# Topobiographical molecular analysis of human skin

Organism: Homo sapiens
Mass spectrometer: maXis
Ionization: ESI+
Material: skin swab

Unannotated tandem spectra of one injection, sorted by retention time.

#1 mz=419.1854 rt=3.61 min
    205.0858:100
    235.0961:38
    190.0629:30
    265.1094:30
    383.1507:29
    217.0866:29
    145.0639:23
    401.1566:20
    173.0594:16
    247.0949:15
    330.1086:15
    117.0688:15
    402.1628:14
    167.0687:12
    203.0699:12
    331.1123:11
    219.1036:11
    236.0959:11

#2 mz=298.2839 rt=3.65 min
    257.2468:100
    275.2580:40
    258.2519:31
    239.2374:14
    159.1410:11
    240.2379:9
    97.1000:8
    103.0731:7
    201.1847:6
    275.2953:6
    95.0868:6
    136.1107:6
    111.1178:6
    219.0935:6
    279.1364:6
    104.0820:6
    109.0994:6
    169.0626:6

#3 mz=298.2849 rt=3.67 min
    257.2467:100
    275.2605:37
    239.2378:24
    258.2488:23
    276.2613:15
    103.0793:9
    265.1426:8
    155.1088:7
    138.1409:7
    109.1026:7
    153.0727:7
    137.0285:6
    111.0822:6
    240.2413:6
    257.3022:6
    296.2247:6
    93.0696:6
    100.0828:6

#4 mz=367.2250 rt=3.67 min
    365.1331:100
    365.1891:16
    131.9790:8
    143.0893:8
    260.7098:8
    115.0715:8
    195.1051:8
    109.0651:7
    263.1166:7
    296.2008:7
    129.0536:7
    133.0777:7
    215.1795:7
    333.1932:7
    155.0667:7
    158.9756:7
    229.0720:7
    298.1647:7

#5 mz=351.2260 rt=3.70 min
    349.1963:100
    147.1200:32
    310.3331:32
    166.0670:29
    96.9277:28
    220.9751:28
    314.0462:28
    109.0963:27
    311.3286:25
    281.2298:24
    293.1429:24
    317.2146:24
    323.0771:24
    211.1451:22

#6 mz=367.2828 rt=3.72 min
    365.1365:100
    365.1966:37
    195.0974:32
    267.1646:18
    122.0898:18
    267.2674:12
    255.0747:11
    287.2701:11
    167.1078:10
    99.0453:9
    121.0638:9
    142.0686:9
    143.0870:9
    189.0944:9
    213.1110:9
    215.1387:9
    243.1055:9
    253.7270:9

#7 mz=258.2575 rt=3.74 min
    200.0759:100
    111.0823:83
    131.0921:48
    127.0827:44
    146.1281:44
    117.0961:42
    256.2318:42
    256.2602:42
    161.0782:40
    184.0838:40
    95.0906:38
    125.0947:38
    195.1181:38
    207.1311:38
    136.1178:37
    153.1279:37
    155.0148:37
    242.8598:37

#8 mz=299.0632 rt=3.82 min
    257.2478:100
    275.2574:39
    297.0561:27
    158.9780:16
    123.1162:12
    240.2386:11
    239.2359:11
    163.1438:10
    255.0047:10
    258.2526:9
    103.0757:8
    121.1045:8
    179.1831:7
    112.1240:7
    113.0606:7
    109.1000:6
    97.1137:6
    110.0787:6

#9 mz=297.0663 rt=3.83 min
    257.2468:100
    239.2368:21
    258.2522:21
    275.2594:14
    276.2625:13
    109.0984:12
    158.9725:9
    123.1171:7
    255.0108:6
    160.9706:6
    195.1783:6
    186.9841:6
    211.0061:6
    295.1547:5
    165.1627:5
    107.0861:5
    264.1141:5
    263.1682:5

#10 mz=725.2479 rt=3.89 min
    389.0868:100
    419.1349:78
    420.1347:45
    390.0853:42
    361.0883:25
    404.1137:23
    343.0740:17
    371.0750:17
    346.0633:14
    386.0973:14
    363.1051:11
    360.8393:11
    391.0994:11
    421.1345:11
    288.8999:9
    183.1086:9
    299.1852:9
    330.0760:9

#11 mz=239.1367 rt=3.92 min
    163.0754:100
    105.0315:59
    164.0792:16
    106.0384:10
    237.1127:8
    197.1255:6
    97.1020:5
    126.9728:5
    143.1084:5
    109.1067:5
    111.1179:5
    123.0479:5
    169.0808:5
    200.1968:5
    177.1133:5
    178.9995:5
    193.1232:5
    220.1750:5

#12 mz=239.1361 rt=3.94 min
    163.0759:100
    105.0333:36
    164.0802:16
    109.1015:10
    95.0845:6
    121.1031:5
    218.0207:5
    135.1152:4
    139.0772:4
    106.0400:4
    112.9677:4
    124.1169:4
    175.0317:4
    203.8818:4
    123.1156:4
    128.0572:4
    146.1064:4
    165.0815:4

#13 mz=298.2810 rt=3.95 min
    257.2484:100
    275.2572:53
    239.2382:46
    258.2516:20
    276.2539:14
    123.1165:11
    109.0984:9
    181.1588:9
    167.1491:8
    131.0875:8
    137.1356:8
    147.1046:8
    163.1437:8
    183.1354:7
    201.1891:7
    221.1850:7
    103.0759:7
    137.0215:7

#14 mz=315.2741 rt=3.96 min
    212.2007:100
    213.2027:25
    149.0577:25
    150.0639:18
    145.0652:9
    161.1033:9
    149.0190:8
    207.1358:8
    313.2784:8
    105.0344:7
    163.1488:7
    185.1345:7
    210.1203:7
    277.0442:7
    281.1162:7
    106.0375:7
    116.9624:7
    193.0848:7

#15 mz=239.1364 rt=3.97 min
    163.0758:100
    105.0334:36
    164.0792:11
    106.0360:3

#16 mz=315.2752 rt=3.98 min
    212.1996:100
    149.0596:32
    213.2039:19
    277.1848:8
    212.0152:7
    149.1040:6
    175.0923:6
    255.2207:6

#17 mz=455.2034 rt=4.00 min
    228.1674:100
    439.2797:100
    453.2020:100
    261.1693:93
    207.0653:89
    275.2011:89
    144.0901:86
    227.1305:82
    248.0805:82
    407.2177:82
    453.4433:82
    106.0733:79
    190.1320:79
    235.1666:79
    327.2108:79
    198.0507:75
    134.0796:71
    175.0056:71

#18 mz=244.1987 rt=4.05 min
    226.1794:100
    208.1692:21
    209.1749:19
    227.1821:18
    180.1756:18
    198.1848:16
    164.1535:13
    225.1381:13
    149.1299:12
    181.1594:12
    209.1566:10
    181.1793:9
    124.1103:9
    235.1298:9
    133.0983:8
    156.1729:8
    197.1673:8
    147.1127:7

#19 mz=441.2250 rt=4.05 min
    105.0305:100
    425.3216:76
    115.0523:63
    424.1236:61
    155.1113:58
    143.0870:55
    229.0269:55
    258.2534:55
    266.1082:55
    281.0963:55
    387.1615:55
    394.2075:55
    125.0957:53
    215.1328:53
    262.1082:53
    294.1513:53
    366.1954:53
    421.1848:53

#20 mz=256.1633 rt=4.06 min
    163.0754:100
    105.0335:16
    164.0781:11
    117.0907:11
    239.1261:6
    153.1306:5
    173.1573:3
    143.1036:3
    125.0941:3

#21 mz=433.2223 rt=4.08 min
    401.2129:100
    227.1278:87
    155.0694:74
    217.1051:60
    389.1797:46
    231.1227:40
    315.1003:39
    402.2224:36
    178.9983:34
    213.1140:34
    245.1408:31
    173.0788:29
    197.0090:29
    111.0422:28
    123.1199:22
    115.0096:21
    179.1085:20
    109.1090:19

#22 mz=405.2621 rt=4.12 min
    387.2373:100
    245.1396:50
    217.1437:48
    369.2275:33
    246.1399:29
    227.1292:26
    388.2412:25
    218.1441:17
    228.0381:13
    189.1108:13
    93.0716:12
    371.2003:12
    209.0210:12
    241.1618:11
    265.1200:11
    139.0421:10
    153.0914:10
    309.0875:10

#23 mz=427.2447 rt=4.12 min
    359.2624:100
    105.0376:90
    227.1234:87
    207.0995:74
    233.1209:74
    425.2552:71
    241.1402:68
    298.0446:66
    425.2218:66
    145.1156:61
    277.2265:61
    283.0799:58
    149.1016:55
    393.2175:55
    143.1037:53
    148.1152:53
    181.0482:53
    183.0683:53

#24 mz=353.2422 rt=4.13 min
    351.2141:100
    311.2234:76
    177.1609:68
    142.0069:65
    111.0760:62
    312.2097:62
    114.0883:59
    150.1108:59
    337.1972:59
    139.1124:56
    217.1205:56
    230.2110:56
    307.0983:56
    333.2006:56

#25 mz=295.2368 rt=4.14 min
    257.2476:100
    277.2169:41
    189.1080:17
    135.1198:17
    109.1009:15
    278.2165:14
    147.1180:14
    151.1100:14
    241.1960:13
    293.2069:13
    180.1505:12
    161.1314:12
    171.1033:12
    293.1717:12
    275.2575:11
    137.1007:11
    149.1323:11
    253.0907:11

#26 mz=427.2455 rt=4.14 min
    425.2479:100
    389.2220:65
    366.1407:58
    133.0341:56
    395.2860:56
    111.0403:52
    140.9994:52
    108.0522:48
    275.1349:48
    137.0634:44
    235.0933:44
    342.1513:44
    114.9756:42
    147.9604:42
    164.0491:42
    242.1322:42
    264.1658:42
    323.0913:42

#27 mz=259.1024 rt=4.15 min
    257.2491:100
    103.0754:46
    131.1057:41
    109.1013:40
    173.1565:24
    199.1713:22
    101.0618:21
    203.0991:21
    164.0826:19
    185.0129:19
    107.0858:18
    117.0915:18
    121.1039:18
    135.1083:18
    140.1155:18
    167.1088:18
    196.1831:18
    257.1300:18

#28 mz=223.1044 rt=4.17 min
    149.0238:100
    167.0334:26
    150.0262:25
    207.0337:13
    146.0608:11
    179.0580:11
    152.0511:10
    204.0934:10
    106.0728:9
    155.1063:9
    141.9619:9
    172.1170:9
    186.0718:9
    176.0934:9
    186.0528:9
    123.0450:8
    132.9859:8
    207.1281:8

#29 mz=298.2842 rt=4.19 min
    257.2472:100
    258.2508:31
    275.2588:29
    239.2387:15
    109.1046:13
    263.1629:10
    159.1385:8
    120.0814:8
    210.1204:8
    173.1823:7
    193.2009:6
    200.1546:6
    98.1037:6
    160.1358:6
    163.0728:6
    274.9305:6
    100.0808:6
    117.0904:6

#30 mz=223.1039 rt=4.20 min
    149.0237:100
    150.0280:28
    121.0266:13
    123.1134:10
    172.1190:10
    159.9667:10
    167.0335:10
    221.0874:8
    201.0980:7
    101.9471:6
    143.9039:6
    151.0281:6
    109.0319:6
    166.0746:6
    207.1768:6
    129.0897:6
    182.0769:6
    187.1134:6

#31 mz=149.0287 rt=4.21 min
    105.0356:100
    121.0273:98
    147.0475:52
    133.0271:45
    130.0107:43

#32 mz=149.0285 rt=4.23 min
    105.0329:100
    121.0308:47
    134.0035:36
    122.0392:34
    106.0374:31
    109.1046:31
    110.0140:31
    130.0071:31
    95.0847:30
    107.0871:30

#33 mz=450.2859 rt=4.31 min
    415.2324:100
    227.1284:48
    245.1407:27
    416.2329:25
    397.2265:11
    398.2291:7
    228.1332:7
    246.1441:5
    171.0980:5
    107.0842:5
    157.0985:5
    173.1351:5
    361.0280:5
    179.1378:5
    294.0797:5
    125.0989:4
    417.2344:4
    97.0980:4

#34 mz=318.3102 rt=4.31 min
    127.0512:100
    191.0844:96
    177.0867:92
    211.1360:88
    169.1221:84
    198.0981:84
    276.9881:84
    119.0878:80
    261.0329:80
    108.0522:76
    298.2162:76
    301.1796:76
    303.1837:56

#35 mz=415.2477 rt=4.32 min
    227.1277:100
    189.1105:65
    413.2577:62
    171.1014:55
    397.2237:31
    125.0978:23
    230.1444:20
    377.1379:18
    110.0306:16
    200.1460:16
    191.0733:15
    209.1142:14
    170.0878:14
    363.2336:14
    367.2194:14
    174.1411:13
    240.0883:13
    265.1068:13

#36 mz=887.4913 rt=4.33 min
    455.2245:100
    456.2256:34
    457.2331:16
    438.2963:8
    119.0899:8
    559.0820:8
    543.2915:8
    849.3502:7
    252.0826:7
    445.2079:7
    483.2800:7
    643.6750:7
    121.0615:6
    211.1002:6
    314.9944:6
    416.2368:6
    458.2308:6
    537.9153:6

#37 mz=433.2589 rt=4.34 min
    245.1375:100
    415.2332:89
    227.1291:81
    397.2220:47
    398.2240:17
    417.2758:16
    416.2337:16
    433.2545:15
    189.1128:14
    241.1424:13
    228.1321:12
    417.2328:12
    298.2366:11
    125.0960:10
    415.3052:9
    377.2770:9
    431.2398:9
    431.1622:9

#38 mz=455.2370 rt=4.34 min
    207.0965:100
    125.0968:83
    114.0267:77
    155.1038:77
    233.1401:77
    269.1655:77
    175.0869:73
    437.2448:73
    247.0948:67
    286.2800:67
    307.1852:67
    99.0808:63
    119.0856:63
    244.0881:63
    245.1485:63
    328.7262:63
    401.0939:63
    401.2202:60

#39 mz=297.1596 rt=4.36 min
    257.2461:100
    107.0491:70
    275.2573:42
    133.0640:14
    123.1178:14
    103.0754:12
    191.1057:12
    109.1036:11
    276.2596:11
    277.2116:11
    111.0822:8
    221.2352:8
    161.1286:8
    201.0866:8
    279.1397:8
    89.0628:7
    105.0702:7
    99.0452:7

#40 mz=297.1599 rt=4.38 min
    257.2469:100
    107.0489:57
    275.2575:25
    258.2489:22
    239.2372:15
    277.2184:8
    109.1045:7
    108.0542:6
    221.2214:6
    133.0649:6
    95.0518:6
    121.0988:5
    165.1637:5
    295.1442:4
    277.1535:4
    209.1991:4
    237.0084:4
    114.9414:4

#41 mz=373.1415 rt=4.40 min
    153.0180:100
    163.0738:63
    327.0518:63
    267.0658:60
    341.0700:60
    226.0596:59
    165.0547:52
    315.0882:52
    295.0627:46
    230.1431:43
    179.0004:41
    329.1025:41
    151.0745:36
    329.0508:36
    171.0512:30
    313.0674:30
    343.0832:30
    309.2762:29

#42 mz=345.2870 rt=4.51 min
    226.2166:100
    163.0746:23
    327.0744:16
    227.2175:16
    105.0330:13
    291.1912:13
    177.1317:10
    311.2194:10
    164.0770:9
    161.1285:8
    171.1396:8
    246.1550:8
    261.0951:8
    131.0442:7
    155.1087:7
    157.1234:7
    158.0868:7
    205.9451:7

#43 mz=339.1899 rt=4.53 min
    337.1084:100
    307.1922:21
    147.1199:17
    291.1921:16
    123.1133:15
    183.1058:15
    187.0955:15
    243.1727:15
    302.0393:15
    337.2057:14
    169.0884:13
    322.2019:13

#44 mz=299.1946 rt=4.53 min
    257.2473:100
    275.2550:29
    239.2368:22
    240.2348:16
    153.1297:15
    258.2482:14
    131.1049:13
    149.1307:12
    103.0743:10
    161.1336:10
    111.1157:9
    111.0447:9
    240.0699:9
    281.1796:9
    187.1662:9
    255.1126:9
    261.1786:9
    211.1678:8

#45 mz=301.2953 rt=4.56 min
    240.2319:100
    241.2348:15
    258.2502:10

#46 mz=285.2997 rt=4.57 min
    240.2300:100
    97.1017:34
    241.2343:28
    283.2001:28
    140.0777:24
    99.0452:23
    137.1285:23
    171.9963:22
    205.1611:21
    103.0794:20
    135.1187:20
    155.9740:20
    181.1524:20
    201.0358:20
    206.2019:20
    209.0725:20
    247.2380:20
    257.2222:20

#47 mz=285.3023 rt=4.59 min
    240.2307:100
    181.1605:62
    241.2369:44
    121.1007:36
    182.0018:34
    209.1560:31
    103.0719:29
    163.0777:29
    223.2150:29
    97.9678:28
    127.0624:28
    153.0948:28
    99.0452:26
    131.1054:26
    265.2505:26
    117.0914:25
    150.1400:25
    178.1652:25

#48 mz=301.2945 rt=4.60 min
    240.2316:100
    241.2342:14
    258.2530:8
    285.2792:5
    242.2364:5
    277.0884:3
    96.0897:3

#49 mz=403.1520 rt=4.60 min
    315.0475:100
    401.2197:77
    357.0507:70
    283.0564:68
    149.9866:61
    179.1777:61
    285.0384:61
    123.0428:55
    270.0797:55
    289.1872:55
    255.1635:52
    294.1884:52
    296.0708:52
    135.0459:50
    151.0403:50
    197.1171:50
    268.0675:50
    308.0222:50

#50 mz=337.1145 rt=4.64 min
    335.1845:100
    335.2139:70
    143.0846:54
    239.2359:52
    126.1341:50
    221.0815:48
    121.0988:42
    163.1133:42
    295.1923:42
    111.1116:40
    158.1519:40
    269.0222:40
    304.0815:40
    319.2539:40
    289.1771:38

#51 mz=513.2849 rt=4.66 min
    143.0195:100
    239.2369:100
    256.0662:69
    401.2014:64
    143.1083:62
    439.9003:62
    477.1875:62
    479.3077:62
    112.0860:59
    511.6874:59
    109.0672:56
    233.1603:56
    249.0927:56
    318.1464:56
    458.2437:56
    510.7928:56
    126.0961:54
    183.1031:54

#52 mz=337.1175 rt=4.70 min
    335.2191:100
    135.0805:53
    105.0701:51
    193.1621:51
    262.0919:47
    152.0094:45
    211.0840:45
    276.2539:45
    277.1779:45
    317.1294:45
    323.1841:45
    159.9848:43
    209.0697:43
    120.0879:41
    163.1107:41
    245.1142:41
    299.0544:41
    125.1334:39

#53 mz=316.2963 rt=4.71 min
    280.2637:100
    250.2511:16
    105.0351:15
    149.0606:14
    298.2721:14
    262.2511:12
    292.0591:12
    281.2645:10
    278.2447:10
    314.3436:10
    231.1317:8
    273.1497:7
    119.0834:7
    120.0791:7
    184.0971:7
    190.0139:6
    279.1966:6
    153.0185:6

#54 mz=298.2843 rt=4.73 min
    257.2481:100
    275.2587:35
    280.2631:27
    258.2483:20
    239.2404:13
    276.2639:11
    279.1563:8
    127.0759:7
    148.1151:7
    150.1400:7
    191.1640:7
    103.0735:7
    109.0610:7
    109.1012:7
    161.0958:7
    263.0811:7
    263.1585:7
    110.1078:6

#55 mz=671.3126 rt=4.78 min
    669.2758:100
    669.4027:59
    228.1460:50
    380.1903:50
    147.0499:48
    225.0186:46
    365.1267:46
    496.5369:46
    668.3801:46
    547.3444:45
    651.2997:45
    119.0920:43
    196.1328:43
    417.2561:43
    124.0770:41
    146.0943:41
    235.0534:41
    320.9930:41

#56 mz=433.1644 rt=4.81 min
    431.1310:100
    345.0622:85
    302.0456:68
    139.0507:64
    327.0493:57
    388.0808:55
    289.0746:54
    299.0547:51
    341.0658:51
    403.1053:50
    418.1279:50
    197.0443:46
    317.0677:45
    339.0510:45
    331.0791:43
    373.0523:40
    273.0753:39
    346.0682:39

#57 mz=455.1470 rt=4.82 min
    440.1073:100
    425.0831:73
    441.1110:61
    175.1026:46
    413.2722:46
    101.0617:42
    263.2261:42
    426.0816:42
    140.9946:39
    453.2513:37
    133.0844:34
    177.1342:34
    204.0889:34
    245.1350:34
    398.7202:34
    113.0711:33
    163.1487:33
    293.0541:33

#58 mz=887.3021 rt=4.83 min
    455.1302:100
    456.1344:30
    425.0826:16
    440.1068:9
    426.0947:7
    457.1398:6
    473.1469:5
    397.0870:5
    427.0840:4
    288.2883:3
    107.0459:3

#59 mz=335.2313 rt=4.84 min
    149.0613:100
    228.0859:100
    332.3189:96
    294.1851:91
    313.0917:91
    171.0511:87
    183.1434:87
    228.1640:87
    323.6594:83
    333.1931:83
    150.0607:78
    279.2311:70

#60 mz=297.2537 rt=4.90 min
    257.2459:100
    275.2534:47
    239.2381:23
    258.2502:14
    127.1119:9
    240.2375:8
    261.2203:8
    110.1015:8
    139.0795:8
    108.0893:7
    121.1015:7
    159.1384:7
    191.1447:7
    123.1177:7
    135.1164:7
    138.1408:7
    177.0946:7
    219.2159:7
